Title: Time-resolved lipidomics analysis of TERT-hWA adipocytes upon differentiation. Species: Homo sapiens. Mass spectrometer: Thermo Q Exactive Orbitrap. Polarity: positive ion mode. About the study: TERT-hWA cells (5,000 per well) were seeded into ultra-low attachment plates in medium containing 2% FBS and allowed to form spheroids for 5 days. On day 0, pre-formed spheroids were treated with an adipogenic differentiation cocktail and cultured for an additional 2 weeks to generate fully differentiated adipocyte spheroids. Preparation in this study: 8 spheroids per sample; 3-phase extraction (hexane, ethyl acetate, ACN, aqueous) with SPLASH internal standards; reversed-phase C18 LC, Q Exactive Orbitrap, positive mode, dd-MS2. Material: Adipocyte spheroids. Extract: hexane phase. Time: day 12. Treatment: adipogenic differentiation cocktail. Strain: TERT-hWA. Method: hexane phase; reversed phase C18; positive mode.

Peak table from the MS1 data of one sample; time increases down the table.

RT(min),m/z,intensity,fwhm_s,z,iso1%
33.39,285.8912,9.5e3,41,-,-
33.39,472.7955,8.2e3,19,-,-
33.39,296.0467,7.4e3,22,-,-
33.43,381.8998,1.6e4,63,-,-
33.43,420.9015,9.7e3,38,-,-
33.43,251.0010,8.2e3,27,-,-
33.43,283.8674,7.6e3,38,-,-
33.43,268.2001,7.3e3,16,-,-
33.48,326.9865,1.7e4,76,-,-
33.48,300.0251,1.4e4,65,-,-
33.48,368.8661,1.0e4,63,-,-
33.48,264.1814,9.8e3,68,-,-
33.48,414.8178,7.8e3,33,-,-
33.48,328.2341,7.7e3,30,-,-
33.48,399.3481,7.5e3,25,-,-
33.48,313.9115,7.5e3,27,-,-
33.53,634.7578,1.1e4,71,-,-
33.53,341.9787,9.4e3,49,-,-
33.53,344.2079,8.9e3,41,-,-
33.62,624.7318,8.4e3,71,-,-
33.62,404.2655,7.7e3,22,-,-
33.66,307.9550,1.6e4,82,-,-
33.66,376.8213,1.1e4,71,-,-
33.66,606.8055,9.4e3,38,-,-
33.66,351.9872,7.8e3,16,-,-
33.71,273.9554,1.3e4,84,-,-
33.71,370.9159,1.3e4,79,-,-
33.71,554.7967,1.2e4,62,-,-
33.71,348.8370,7.9e3,38,-,-
33.71,280.9942,7.6e3,35,-,-
33.75,311.9740,9.9e3,22,-,-
33.75,371.8658,8.3e3,41,-,-
33.80,439.8301,1.3e4,90,-,-
33.80,257.9333,9.4e3,62,-,-
33.85,690.7708,1.0e4,52,-,-
33.85,414.7767,9.2e3,35,-,-
33.85,341.9053,8.4e3,44,-,-
33.85,453.8912,7.5e3,30,-,-
33.89,521.3285,1.1e4,27,-,-
33.89,376.9864,9.6e3,43,-,-
33.89,557.3498,9.0e3,22,-,-
33.89,374.2549,8.2e3,41,-,-
33.93,491.8126,1.1e4,52,-,-
33.93,463.8911,1.0e4,54,-,-
33.93,500.7266,9.5e3,35,-,-
33.93,391.9202,8.2e3,30,-,-
33.93,329.3253,8.1e3,44,-,-
33.98,370.8190,9.2e3,57,-,-
33.98,396.8700,8.9e3,33,-,-
33.98,394.8317,8.9e3,43,-,-
33.98,274.2384,8.1e3,30,-,-
33.98,396.2608,7.2e3,24,-,-
34.03,436.7588,8.9e3,101,-,-
34.03,313.8709,7.8e3,60,-,-
34.07,403.8329,1.3e4,84,-,-
34.07,480.8527,1.2e4,76,-,-
34.07,491.3107,1.2e4,65,-,-
34.07,348.9204,1.2e4,63,-,-
34.07,360.3115,8.2e3,43,-,-
34.07,353.0004,8.1e3,33,-,-
34.07,336.8122,7.2e3,68,-,-
34.11,366.2498,9.9e3,68,-,-
34.11,296.8748,9.6e3,90,-,-
34.11,346.2596,8.3e3,71,-,-
34.11,268.1919,8.1e3,19,-,-
34.11,330.3011,7.8e3,38,-,-
34.16,305.9940,1.1e4,82,-,-
34.16,484.8952,1.0e4,82,-,-
34.16,416.8151,9.9e3,65,-,-
34.16,616.8273,8.6e3,79,-,-
34.16,342.2649,8.0e3,41,-,-
34.16,315.2730,7.7e3,16,-,-
34.21,384.8330,9.8e3,95,-,-
34.21,432.8802,9.6e3,27,-,-
34.25,622.7845,1.1e4,65,-,-
34.25,302.9219,8.7e3,68,-,-
34.25,342.2283,7.5e3,33,-,-
34.30,354.9369,1.2e4,111,-,-
34.30,499.3158,1.1e4,65,-,-
34.30,521.3283,9.7e3,22,-,-
34.30,251.0008,9.5e3,43,-,-
34.30,347.8995,9.4e3,33,-,-
34.39,609.3814,9.9e3,27,-,-
34.39,525.8653,7.7e3,54,-,-
34.43,341.8621,8.7e3,73,-,-
34.43,394.2599,8.5e3,14,-,-
34.43,490.8108,7.9e3,46,-,-
34.48,538.1647,1.0e4,103,-,-
34.48,404.2655,1.0e4,46,-,-
34.48,274.2383,8.8e3,16,-,-
34.48,285.2062,8.2e3,30,-,-
34.48,413.2670,7.9e3,43,-,-
34.52,328.2854,1.1e4,103,-,-
34.66,565.8569,7.9e3,19,-,-
34.70,432.2391,9.1e3,41,-,-
34.70,366.2496,8.6e3,14,-,-
